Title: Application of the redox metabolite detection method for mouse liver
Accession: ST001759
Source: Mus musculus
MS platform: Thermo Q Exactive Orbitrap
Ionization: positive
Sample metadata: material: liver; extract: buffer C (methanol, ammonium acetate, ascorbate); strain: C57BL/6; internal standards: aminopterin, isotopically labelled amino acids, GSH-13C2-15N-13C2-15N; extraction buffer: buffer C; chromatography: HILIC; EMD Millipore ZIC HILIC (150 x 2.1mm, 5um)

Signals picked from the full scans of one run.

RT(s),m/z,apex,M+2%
582,149.058,8.7e4,-
582,567.111,8.4e4,-
582,161.129,7.5e4,-
582,266.123,6.9e4,-
582,247.092,6.2e4,-
582,370.052,5.2e4,-
582,131.034,5.1e4,-
582,227.102,4.0e4,-
582,139.112,3.7e4,-
582,127.039,3.1e4,-
582,177.091,3.0e4,-
583,192.024,2.5e5,-
583,205.053,2.4e5,-
583,491.157,1.3e5,-
583,234.077,1.0e5,-
583,148.065,9.2e4,-
583,260.027,7.9e4,-
583,148.069,5.6e4,-
583,304.248,5.4e4,-
583,148.012,4.2e4,-
583,584.070,4.1e4,-
583,154.045,4.0e4,-
583,129.139,3.5e4,-
583,232.043,3.5e4,-
585,513.139,1.7e5,-
585,227.034,1.3e5,-
585,145.050,1.2e5,-
585,604.043,1.1e5,-
585,264.108,8.8e4,-
585,198.037,7.8e4,-
585,271.090,7.6e4,-
585,559.094,7.5e4,-
585,205.086,7.0e4,-
585,285.119,6.6e4,-
585,889.143,6.6e4,-
585,401.239,5.6e4,-
585,254.019,5.6e4,-
585,568.185,4.5e4,-
585,226.159,4.4e4,-
585,85.028,4.4e4,-
585,338.074,3.5e4,-
585,169.122,3.1e4,-
585,214.180,3.1e4,-
586,198.053,1.6e5,-
586,405.145,1.5e5,-
586,198.085,1.2e5,-
586,340.028,9.8e4,-
586,421.111,8.2e4,-
586,130.061,6.5e4,-
586,226.038,4.2e4,-
586,99.055,4.0e4,-
586,141.091,3.7e4,-
586,151.112,3.5e4,-
588,250.093,2.9e5,-
588,222.029,1.4e5,-
588,246.156,1.1e5,-
588,765.126,9.3e4,-
588,775.133,8.7e4,-
588,246.097,7.8e4,-
588,228.037,6.0e4,-
588,389.121,5.0e4,-
588,468.389,4.6e4,-
588,156.042,4.0e4,-
588,449.366,3.7e4,-
588,408.272,3.5e4,-
588,253.180,2.9e4,-
589,743.145,2.1e5,-
589,202.071,1.9e5,-
589,111.092,1.5e5,-
589,436.342,1.5e5,-
589,176.055,1.2e5,-
589,263.049,1.2e5,-
589,116.107,1.1e5,-
589,531.136,9.6e4,-
589,86.096,9.4e4,-
589,395.161,7.8e4,-
589,178.144,7.4e4,-
589,226.180,5.9e4,-
589,776.054,5.7e4,-
589,472.339,5.7e4,-
589,182.190,5.6e4,-
589,361.366,5.4e4,-
589,210.196,5.3e4,-
589,220.081,5.3e4,-
589,542.068,5.1e4,-
589,362.086,4.5e4,-
589,186.185,4.4e4,-
589,241.154,4.3e4,-
589,358.980,4.0e4,-
589,350.326,3.9e4,-
589,141.139,3.5e4,-
589,80.973,3.4e4,-
589,117.102,3.3e4,-
589,208.118,3.3e4,-
589,222.113,3.0e4,-
591,216.985,1.9e5,-
591,400.051,1.0e5,-
591,158.045,9.6e4,-
591,598.032,5.6e4,-
591,281.057,4.3e4,-
591,410.058,4.0e4,-
591,178.035,3.4e4,-
591,82.014,3.4e4,-
591,386.055,3.3e4,-
592,116.034,1.2e5,-
592,572.065,7.9e4,-
592,566.047,5.8e4,-
592,232.169,4.6e4,-
592,153.091,4.0e4,-
594,356.087,1.7e5,-
594,754.074,1.5e5,-
594,199.017,7.0e4,-
594,236.017,5.5e4,-
594,322.295,4.3e4,-
594,277.043,4.2e4,-
594,665.118,3.9e4,-
594,183.802,3.9e4,-
594,75.044,3.2e4,-
595,561.013,2.3e5,-
595,345.105,2.2e5,-
595,184.007,2.2e5,-
595,88.039,1.8e5,-
595,554.995,1.3e5,-
595,382.981,1.3e5,-
595,364.073,1.2e5,-
595,113.071,8.9e4,-
595,351.041,7.0e4,-
595,436.074,6.3e4,-
595,293.021,5.8e4,-
595,139.055,5.7e4,-
595,390.962,5.7e4,-
595,367.004,5.0e4,-
595,576.977,4.4e4,-
595,410.980,4.1e4,-
595,96.044,3.9e4,-
595,74.024,3.9e4,-
595,194.175,3.6e4,-
597,190.047,2.6e5,-
597,155.010,1.4e5,-
597,375.002,1.1e5,-
597,416.054,1.1e5,-
597,251.994,1.1e5,-
597,324.045,7.9e4,-
597,327.023,7.7e4,-
597,184.046,6.4e4,-
597,664.462,5.0e4,-
597,114.055,4.5e4,-
597,611.184,4.1e4,-
597,150.027,3.7e4,-
598,309.129,3.1e5,-
598,622.032,2.5e5,-
598,162.113,2.2e5,-
598,284.053,1.9e5,-
598,302.063,1.8e5,-
598,204.123,1.7e5,-
598,425.022,1.5e5,-
598,353.020,1.5e5,-
598,405.000,1.4e5,-
598,113.107,1.2e5,-
598,210.977,8.5e4,-
598,316.115,7.7e4,-
598,426.983,7.3e4,-
598,258.984,7.0e4,-
598,447.004,6.8e4,-
598,72.081,5.7e4,-
598,186.053,5.2e4,-
598,416.373,5.1e4,-
598,74.094,4.9e4,-
598,167.107,4.6e4,-
598,203.184,4.3e4,-
598,167.154,4.3e4,-
598,75.093,4.1e4,-
598,141.066,3.4e4,-
598,143.082,3.4e4,-
600,544.457,2.9e5,-
600,253.008,2.8e5,-
600,464.373,1.4e5,-
600,336.140,1.4e5,-
600,97.028,1.3e5,-
600,272.980,1.3e5,-
600,572.488,1.2e5,-
600,458.178,1.1e5,-
600,327.046,1.0e5,-
600,600.051,9.2e4,-
600,476.394,8.8e4,-
600,855.064,8.2e4,-
600,176.962,8.2e4,-
600,491.032,7.3e4,-
600,296.056,7.0e4,-
600,468.016,6.9e4,-
600,299.100,5.1e4,-
600,816.023,4.0e4,-
600,361.153,4.0e4,-
600,380.241,3.8e4,-
600,580.322,3.8e4,-
600,508.109,3.7e4,-
600,280.104,3.5e4,-
600,539.017,3.5e4,-
600,209.153,3.4e4,-
600,172.097,3.3e4,-
